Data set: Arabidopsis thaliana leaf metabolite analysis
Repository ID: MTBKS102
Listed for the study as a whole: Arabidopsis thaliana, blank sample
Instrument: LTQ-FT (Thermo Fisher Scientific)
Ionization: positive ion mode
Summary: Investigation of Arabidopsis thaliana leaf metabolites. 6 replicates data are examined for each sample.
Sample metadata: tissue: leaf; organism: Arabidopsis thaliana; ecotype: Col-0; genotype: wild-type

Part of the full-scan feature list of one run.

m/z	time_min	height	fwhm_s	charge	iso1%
369.111	23.34	2.0e5	12	1	19
466.095	23.36	1.1e5	15	1	17
817.172	23.36	6.4e4	11	1	37
235.181	23.42	1.6e5	15	-	-
235.181	23.59	1.3e5	6	-	-
1123.678	23.78	4.3e5	640	1	67
235.181	23.78	1.8e5	20	1	17
309.998	23.78	6.9e4	12	-	-
741.223	23.83	5.5e5	8	1	36
887.282	23.83	5.3e4	5	-	-
595.166	23.84	8.3e4	7	1	20
763.206	23.84	5.6e4	8	1	35
378.036	23.97	7.8e4	6	-	-
309.998	24.07	7.0e4	14	1	14
610.284	24.07	5.3e4	11	-	-
235.181	24.15	1.6e5	14	-	-
309.999	24.18	5.2e4	6	-	-
811.418	24.33	6.5e4	5	-	-
235.181	24.35	1.6e5	13	1	12
376.038	24.43	1.0e5	33	-	-
700.281	24.53	1.0e5	8	1	23
235.181	24.56	1.1e5	4	1	22
235.180	24.62	1.7e5	5	-	-
309.999	24.65	4.5e4	16	-	-
309.998	24.91	5.8e4	5	-	-
309.998	24.99	7.6e4	26	-	-
487.192	25.05	1.2e5	9	-	-
235.181	25.17	1.8e5	34	1	14
378.035	25.17	9.8e4	33	1	23
309.998	25.17	7.5e4	10	-	-
308.001	25.17	7.1e4	23	-	-
387.201	25.19	4.6e4	9	-	-
409.183	25.20	4.6e4	9	-	-
376.040	25.22	5.2e4	4	-	-
308.001	25.26	5.8e4	3	-	-
235.181	25.34	1.4e5	4	1	15
235.180	25.37	1.7e5	15	1	12
235.181	25.46	1.4e5	4	-	-
376.039	25.62	8.1e4	4	-	-
235.181	25.63	1.8e5	19	-	-
309.998	25.63	6.8e4	12	-	-
235.181	26.00	1.6e5	14	1	18
376.039	26.07	6.2e4	6	-	-
309.998	26.09	7.5e4	28	-	-
235.181	26.20	1.8e5	12	1	17
308.002	26.23	4.5e4	5	-	-
953.281	26.33	4.5e4	6	-	-
309.998	26.36	7.1e4	12	-	-
235.180	26.39	1.6e5	9	1	15
308.001	26.46	6.1e4	5	1	23
1087.352	26.47	4.4e4	10	1	40
399.122	26.52	1.9e5	11	1	16
877.193	26.52	6.1e4	8	1	44
496.105	26.53	6.3e4	11	-	-
235.181	26.55	1.6e5	21	-	-
558.052	26.55	4.3e4	11	-	-
309.999	26.62	4.7e4	5	-	-
309.999	26.78	5.7e4	6	-	-
967.689	26.90	4.6e4	11	-	-
967.288	26.91	5.2e4	11	-	-
967.489	26.93	5.1e4	17	-	-
309.999	26.96	5.9e4	5	-	-
235.181	27.02	1.9e5	23	1	15
376.038	27.02	1.0e5	44	-	-
595.166	27.14	2.7e5	7	1	29
376.040	27.16	4.7e4	4	-	-
235.181	27.22	1.4e5	6	-	-
235.180	27.28	1.7e5	7	1	4
340.160	27.42	1.0e5	7	1	16
235.181	27.48	1.8e5	16	1	18
308.001	27.48	7.5e4	24	-	-
309.998	27.48	5.8e4	6	-	-
308.001	27.71	5.4e4	5	-	-
235.181	27.75	1.9e5	15	-	-
235.181	27.84	1.8e5	23	1	4
309.999	27.95	5.8e4	13	-	-
235.181	28.30	1.6e5	14	-	-
235.181	28.41	1.6e5	7	1	22
235.180	28.50	1.7e5	7	1	15
235.181	28.53	1.5e5	3	1	17
235.181	28.61	1.5e5	4	1	21
308.001	28.67	8.2e4	19	1	19
376.040	28.70	6.9e4	6	-	-
235.180	28.76	1.7e5	15	-	-
309.998	28.79	7.9e4	87	1	15
308.001	28.87	7.3e4	6	-	-
235.180	28.96	1.7e5	7	-	-
235.181	29.14	1.7e5	31	-	-
376.039	29.32	6.5e4	5	-	-
579.171	29.35	7.2e5	8	1	29
540.244	29.35	1.4e5	8	1	34
433.113	29.37	7.4e4	8	-	-
309.998	29.52	7.2e4	6	-	-
235.181	29.61	1.7e5	16	1	14
235.181	29.67	1.1e5	5	-	-
309.998	29.80	7.3e4	31	-	-
235.180	29.98	1.6e5	8	-	-
235.181	30.06	1.6e5	11	-	-
235.181	30.18	1.7e5	23	1	16
235.181	30.27	1.7e5	4	-	-
